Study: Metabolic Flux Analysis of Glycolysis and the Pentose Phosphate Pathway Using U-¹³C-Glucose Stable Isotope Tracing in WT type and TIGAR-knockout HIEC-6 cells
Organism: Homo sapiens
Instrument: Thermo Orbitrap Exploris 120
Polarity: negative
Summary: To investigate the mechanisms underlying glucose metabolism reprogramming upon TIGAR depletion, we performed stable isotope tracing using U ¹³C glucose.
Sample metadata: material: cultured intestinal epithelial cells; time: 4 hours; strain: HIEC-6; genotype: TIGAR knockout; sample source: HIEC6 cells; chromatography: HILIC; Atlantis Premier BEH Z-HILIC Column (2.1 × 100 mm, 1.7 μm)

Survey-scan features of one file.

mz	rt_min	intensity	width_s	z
368.166	3.30	2.0e5	2	-
158.939	3.30	1.8e6	2	-
313.014	3.30	4.2e5	3	1
378.010	3.30	2.9e5	6	-
213.088	3.31	3.0e5	2	-
382.181	3.31	4.8e5	2	-
217.048	3.31	4.0e5	2	-
181.072	3.32	8.8e5	2	1
377.157	3.32	7.7e5	2	1
225.066	3.32	7.2e5	3	-
287.017	3.32	4.3e5	3	1
89.024	3.32	3.9e5	1	-
186.089	3.32	3.5e5	2	-
376.160	3.32	1.9e5	2	-
85.004	3.32	3.6e5	11	-
304.031	3.32	1.7e5	3	-
168.836	3.34	3.4e5	3	-
165.837	3.34	2.3e5	2	-
117.929	3.35	5.3e5	3	-
317.977	3.35	2.3e5	5	1
191.984	3.36	7.1e5	18	-
89.024	3.36	4.0e5	3	-
78.919	3.37	1.9e5	2	-
285.002	3.37	1.2e6	2	1
278.981	3.37	3.7e5	3	-
160.936	3.37	3.6e5	1	-
190.986	3.37	2.8e5	1	-
248.980	3.37	2.3e5	3	-
92.928	3.38	4.6e5	2	-
105.038	3.38	3.3e5	2	-
123.048	3.38	3.1e5	2	-
89.043	3.38	2.8e5	2	-
119.947	3.38	2.0e5	2	-
92.034	3.38	1.6e6	4	-
146.863	3.38	1.3e6	1	-
174.829	3.38	5.4e5	1	-
211.929	3.38	4.8e5	4	-
187.885	3.38	3.2e5	2	-
174.827	3.38	2.8e5	1	-
189.882	3.38	2.3e5	1	-
176.826	3.38	2.2e5	1	-
71.014	3.38	1.9e5	2	-
308.938	3.38	1.8e5	1	-
210.931	3.38	1.7e5	5	-
153.869	3.39	1.0e6	1	-
195.811	3.39	9.8e5	1	-
74.024	3.39	8.4e5	2	-
138.890	3.39	7.9e5	1	-
155.866	3.39	6.7e5	1	-
118.041	3.39	5.5e5	1	-
170.829	3.39	1.7e6	1	1
197.808	3.39	1.3e6	1	-
216.854	3.39	1.1e6	1	-
302.052	3.39	8.5e5	1	-
258.110	3.39	4.0e5	2	-
240.051	3.39	4.0e5	1	-
162.846	3.39	3.3e5	1	-
96.922	3.39	2.9e5	2	-
266.804	3.39	2.7e5	2	-
148.864	3.39	2.4e5	2	-
167.066	3.39	2.4e5	2	-
179.056	3.39	2.2e5	3	-
271.093	3.39	2.2e5	1	-
128.871	3.39	1.9e5	2	-
99.926	3.40	1.7e6	1	-
203.087	3.40	1.7e6	1	-
220.050	3.40	1.5e6	1	-
379.146	3.40	1.5e6	1	-
201.071	3.40	8.3e5	1	1
373.125	3.40	7.2e5	3	-
195.044	3.40	6.4e5	8	-
185.076	3.40	6.2e5	3	-
378.149	3.40	4.1e5	2	-
174.861	3.40	3.6e5	1	-
271.039	3.40	3.5e5	1	-
288.054	3.40	3.2e5	1	-
324.030	3.40	2.5e5	1	-
225.054	3.40	2.3e5	1	-
607.090	3.40	2.2e5	1	-
372.129	3.40	2.1e5	2	-
378.142	3.40	1.8e5	2	-
222.047	3.40	5.8e5	2	-
87.973	3.40	2.7e5	3	-
498.990	3.41	2.0e5	2	-
195.976	3.42	3.4e5	9	-
694.667	3.42	2.5e5	7	-
162.839	3.44	7.9e5	3	-
130.040	3.44	6.9e5	4	-
162.845	3.44	3.6e5	2	-
838.671	3.44	2.4e5	8	-
837.007	3.44	2.3e5	4	-
693.336	3.44	1.8e5	4	-
129.032	3.44	4.1e5	3	-
82.030	3.44	1.7e5	4	-
132.868	3.45	9.7e5	5	-
696.664	3.45	1.9e5	4	-
134.865	3.46	4.8e5	8	-
84.045	3.46	3.1e5	3	-
836.009	3.46	3.0e5	7	-
840.003	3.46	2.4e5	6	-
872.676	3.46	2.2e5	4	-
92.928	3.46	1.5e6	3	-
195.811	3.46	1.0e6	2	-
838.006	3.46	3.8e5	6	-
97.931	3.46	3.1e5	6	-
227.961	3.46	2.7e5	4	-
178.859	3.46	2.7e5	3	-
193.979	3.46	2.6e5	9	-
163.836	3.46	2.3e5	2	-
695.332	3.46	2.1e5	7	-
697.329	3.46	2.0e5	2	-
874.007	3.46	1.9e5	3	-
837.506	3.46	1.8e5	2	1
134.866	3.47	3.3e5	7	-
116.929	3.47	1.6e6	1	-
100.926	3.47	6.6e5	6	-
178.859	3.47	4.0e5	1	-
70.946	3.47	3.3e5	9	-
162.839	3.48	9.0e5	6	-
101.924	3.48	2.6e5	4	-
836.674	3.48	1.9e5	7	-
92.928	3.48	1.7e6	1	-
128.892	3.48	1.2e6	5	-
837.340	3.48	2.5e5	1	-
218.103	3.48	2.2e5	8	-
694.001	3.48	1.8e5	4	-
202.082	3.48	1.8e5	2	-
163.844	3.49	7.3e5	6	-
163.846	3.49	3.2e5	4	-
131.890	3.49	2.3e5	7	-
220.093	3.49	1.8e6	3	1
78.959	3.49	7.4e5	8	-
180.860	3.49	5.4e5	4	-
327.024	3.49	3.1e5	7	-
129.893	3.49	2.4e5	5	-
217.083	3.49	2.1e5	2	-
102.020	3.49	1.7e5	5	-
198.954	3.50	6.4e5	4	-
132.886	3.50	5.1e5	7	-
288.054	3.50	3.3e5	5	-
72.943	3.50	3.0e5	3	-
80.965	3.50	2.4e5	3	-
94.925	3.50	1.6e6	1	-
140.976	3.50	4.2e5	8	-
238.913	3.50	3.7e5	4	-
839.338	3.50	2.7e5	2	-
945.511	3.50	2.4e5	2	-
209.155	3.50	2.2e5	17	-
324.030	3.50	2.1e5	7	-
197.973	3.50	1.8e5	7	-
132.868	3.50	9.1e5	2	-
874.673	3.50	1.8e5	2	-
84.951	3.50	1.8e5	7	-
166.984	3.50	1.7e5	5	-
325.027	3.51	8.1e5	6	-
177.860	3.51	4.9e5	7	-
129.871	3.51	1.7e5	8	-
289.050	3.51	1.1e6	5	-
146.867	3.51	6.9e5	7	-
276.932	3.51	4.6e5	5	-
319.007	3.51	3.0e5	7	-
89.970	3.51	1.9e5	5	-
128.892	3.52	1.5e6	3	-
116.035	3.52	5.7e5	3	-
178.859	3.52	5.7e5	5	-
240.051	3.52	4.6e5	7	-
271.039	3.52	3.0e5	4	-
165.843	3.52	2.3e5	3	-
156.945	3.52	2.1e5	4	-
187.885	3.52	1.7e5	4	-
303.055	3.52	1.7e5	4	-
130.889	3.52	1.6e6	8	-
96.970	3.52	1.0e6	8	-
201.071	3.52	9.2e5	7	-
146.046	3.52	9.2e5	2	-
180.860	3.52	7.0e5	4	-
159.939	3.52	5.9e5	4	-
82.954	3.52	5.2e5	6	-
283.030	3.52	5.1e5	5	-
142.973	3.52	4.9e5	9	-
148.053	3.52	4.3e5	2	-
232.925	3.52	2.7e5	3	-
148.864	3.52	2.2e5	3	-
318.980	3.52	1.8e5	4	-
114.920	3.52	1.8e5	10	-
74.025	3.53	6.1e5	2	-
165.833	3.53	5.4e5	5	-
174.861	3.53	4.8e5	6	-
98.025	3.53	2.7e5	6	-
258.921	3.53	2.5e5	3	-
114.934	3.53	2.2e5	5	-
88.040	3.53	2.1e5	9	-
114.949	3.53	5.2e5	6	-
203.082	3.53	4.3e5	5	-
182.862	3.53	3.4e5	6	-
128.871	3.53	1.9e5	5	-
312.908	3.53	1.9e5	3	-
192.911	3.53	1.8e5	2	-
156.912	3.54	3.7e5	5	-
155.911	3.54	3.2e5	4	-
179.860	3.54	2.7e5	4	-
182.857	3.54	2.6e5	5	-
157.908	3.54	2.5e5	6	-
176.859	3.54	2.5e5	5	-
180.856	3.54	2.3e5	7	-
607.098	3.54	1.7e5	3	-
170.832	3.54	8.1e5	5	-
165.833	3.54	5.6e5	3	-
160.936	3.54	5.5e5	3	-
117.929	3.54	5.2e5	5	-
144.870	3.54	4.6e5	8	-
127.874	3.54	2.8e5	8	-
142.051	3.54	2.0e5	6	-
138.896	3.55	3.2e5	5	-
114.056	3.55	2.3e5	8	-
218.852	3.55	2.2e5	4	-
96.922	3.55	6.2e5	4	-
112.922	3.55	6.1e5	11	-
214.859	3.55	5.3e5	3	-
195.906	3.55	4.1e5	4	-
320.062	3.55	3.7e5	4	-
114.921	3.55	2.9e5	8	-
266.804	3.55	2.0e5	4	-
272.883	3.55	1.9e5	2	-
131.091	3.55	1.8e5	2	-
92.034	3.55	1.7e6	3	-
285.001	3.55	8.5e5	2	-
302.052	3.55	8.2e5	7	-
165.842	3.55	5.8e5	6	-
268.801	3.55	5.4e5	3	-
270.798	3.55	3.4e5	2	-
210.842	3.55	3.3e5	3	-
234.802	3.55	2.9e5	2	-
150.887	3.55	2.5e5	3	-
278.981	3.55	2.4e5	2	-
232.802	3.55	2.0e5	4	-
176.895	3.55	1.8e5	2	-
217.854	3.56	1.3e6	3	-
170.833	3.56	8.1e5	3	-
172.830	3.56	5.9e5	5	-
157.863	3.56	3.2e5	3	-
152.884	3.56	2.7e5	4	-
284.775	3.56	2.7e5	2	-
143.869	3.56	2.6e5	2	-
208.845	3.56	2.5e5	5	-
199.851	3.56	2.4e5	3	-
100.946	3.56	2.4e5	2	-
212.839	3.56	2.1e5	2	-
219.845	3.56	2.0e5	1	-
286.772	3.56	1.9e5	3	-
163.847	3.56	1.7e5	1	-
116.072	3.56	6.3e5	17	-
257.819	3.56	3.1e5	4	-
174.829	3.56	2.7e5	4	-
291.713	3.56	2.0e5	2	-
176.859	3.56	1.9e5	2	-
172.832	3.56	1.8e5	4	-
138.890	3.57	1.5e6	4	-
211.929	3.57	7.2e5	7	-
168.989	3.57	5.2e5	30	-
294.709	3.57	4.9e5	2	-
236.799	3.57	4.7e5	2	-
292.712	3.57	4.1e5	2	-
236.817	3.57	4.1e5	2	-
296.705	3.57	3.9e5	1	-
231.803	3.57	3.7e5	2	-
200.806	3.57	3.6e5	3	-
164.072	3.57	3.5e5	10	-
154.869	3.57	3.4e5	3	-
234.799	3.57	3.1e5	3	-
210.931	3.57	2.9e5	8	-
98.949	3.57	2.9e5	5	-
233.800	3.57	2.9e5	2	-
295.707	3.57	2.6e5	1	-
202.803	3.57	2.4e5	1	-
293.710	3.57	2.2e5	1	-
281.249	3.57	2.1e5	31	-
201.802	3.57	1.9e5	7	-
230.801	3.57	1.9e5	3	-
298.702	3.57	1.9e5	1	-
155.866	3.57	1.8e6	3	-
197.808	3.57	1.5e6	7	1
234.820	3.57	1.4e6	2	-
118.900	3.57	3.2e5	3	-
151.874	3.57	1.8e5	2	-
174.840	3.57	1.7e5	2	-
213.926	3.58	2.8e5	5	-
235.820	3.58	2.7e5	2	-
136.888	3.58	2.4e5	2	-
156.866	3.58	2.3e5	2	-
130.087	3.58	1.0e6	16	-
195.811	3.58	9.9e5	3	-
108.902	3.58	6.0e5	3	-
146.046	3.59	6.0e5	2	-
156.991	3.59	4.3e5	2	-
189.861	3.59	3.6e5	1	-
191.859	3.59	2.6e5	1	-
123.048	3.59	2.3e5	2	-
189.882	3.59	1.7e5	2	-
108.902	3.60	8.9e5	1	-
185.076	3.60	6.1e5	3	-
168.836	3.60	4.5e5	3	-
190.859	3.60	3.3e5	1	-
187.885	3.60	3.1e5	2	-
278.981	3.60	1.8e5	1	-
132.946	3.60	6.7e5	1	-
220.050	3.60	5.5e5	1	-
110.899	3.60	5.0e5	2	-
116.973	3.60	3.4e5	3	-
114.949	3.60	3.1e5	2	-
148.053	3.60	2.7e5	2	-
158.939	3.60	1.8e6	1	1
89.024	3.60	1.7e6	3	-
378.149	3.60	1.7e6	1	-
372.129	3.60	1.1e6	1	-
179.056	3.60	6.5e5	6	-
367.105	3.60	6.2e5	1	-
378.142	3.60	5.9e5	1	-
112.986	3.60	5.0e5	3	-
75.009	3.60	2.9e5	2	-
222.047	3.60	2.3e5	1	-
119.035	3.60	2.1e5	1	-
317.118	3.61	8.3e5	1	-
167.066	3.61	4.5e5	2	-
71.014	3.61	4.0e5	1	-
395.105	3.61	3.6e5	1	-
313.104	3.61	2.2e5	1	-
311.098	3.61	2.0e5	1	-
389.085	3.61	1.8e5	1	-
316.121	3.61	1.8e5	1	-
119.017	3.62	1.9e5	2	-
119.035	3.62	3.0e5	1	-
132.946	3.63	1.1e6	9	1
149.055	3.63	4.7e5	2	-
269.079	3.63	2.7e5	5	-
105.038	3.63	1.5e6	2	-
101.024	3.63	4.3e5	3	-
89.043	3.64	1.8e6	3	-
113.024	3.64	7.6e5	5	1
157.994	3.64	6.1e5	2	-
85.029	3.64	4.9e5	5	-
100.031	3.64	3.3e5	5	-
662.767	3.64	1.7e5	9	-
90.019	3.64	4.3e5	6	-
76.040	3.64	3.2e5	3	-
87.027	3.64	2.8e5	5	-
161.046	3.64	2.7e5	6	-
89.024	3.64	1.8e6	4	1
105.038	3.64	1.5e6	1	-
71.014	3.64	9.2e5	5	-
167.066	3.64	8.5e5	5	-
154.062	3.64	2.3e5	5	-
123.048	3.65	1.2e6	4	-
158.998	3.65	3.3e5	5	-
172.001	3.65	1.9e5	5	-
131.045	3.65	1.7e5	5	-
136.052	3.65	3.7e5	5	-
103.022	3.65	3.0e5	5	-
624.829	3.65	2.3e5	7	-
158.989	3.66	1.4e6	3	-
119.035	3.66	3.3e5	4	-
73.029	3.66	2.3e5	13	-
76.040	3.67	3.4e5	2	-
116.072	3.67	4.1e5	7	-
89.024	3.68	1.2e6	2	-
230.923	3.70	2.2e5	8	-
128.035	3.70	1.1e6	6	-
980.742	3.70	3.4e5	5	-
524.854	3.70	2.9e5	8	1
748.849	3.70	2.1e5	3	-
818.786	3.70	2.0e5	7	-
157.994	3.71	1.4e6	5	1
431.928	3.71	1.3e6	6	1
333.951	3.71	1.1e6	8	1
686.811	3.71	8.0e5	7	1
332.953	3.71	5.9e5	6	-
426.877	3.71	5.1e5	8	1
330.898	3.71	3.9e5	7	-
310.934	3.71	3.6e5	5	-
408.911	3.71	3.4e5	5	1
650.872	3.71	3.0e5	3	-
720.808	3.71	2.5e5	7	1
590.832	3.71	2.3e5	7	1
201.071	3.71	2.2e5	5	-
744.853	3.71	1.7e6	3	1
529.905	3.71	1.2e6	5	1
842.830	3.71	8.9e5	3	1
328.901	3.71	7.6e5	8	-
784.788	3.71	6.4e5	6	1
528.907	3.71	5.3e5	4	-
430.930	3.71	4.1e5	6	-
134.943	3.71	3.8e5	10	-
622.831	3.71	3.2e5	7	-
506.888	3.71	2.9e5	6	-
982.741	3.71	2.8e5	4	1
454.918	3.71	2.3e5	3	-
552.894	3.71	2.2e5	3	1
604.865	3.71	2.2e5	6	-
627.881	3.71	2.1e5	3	1
356.941	3.71	2.0e5	4	-
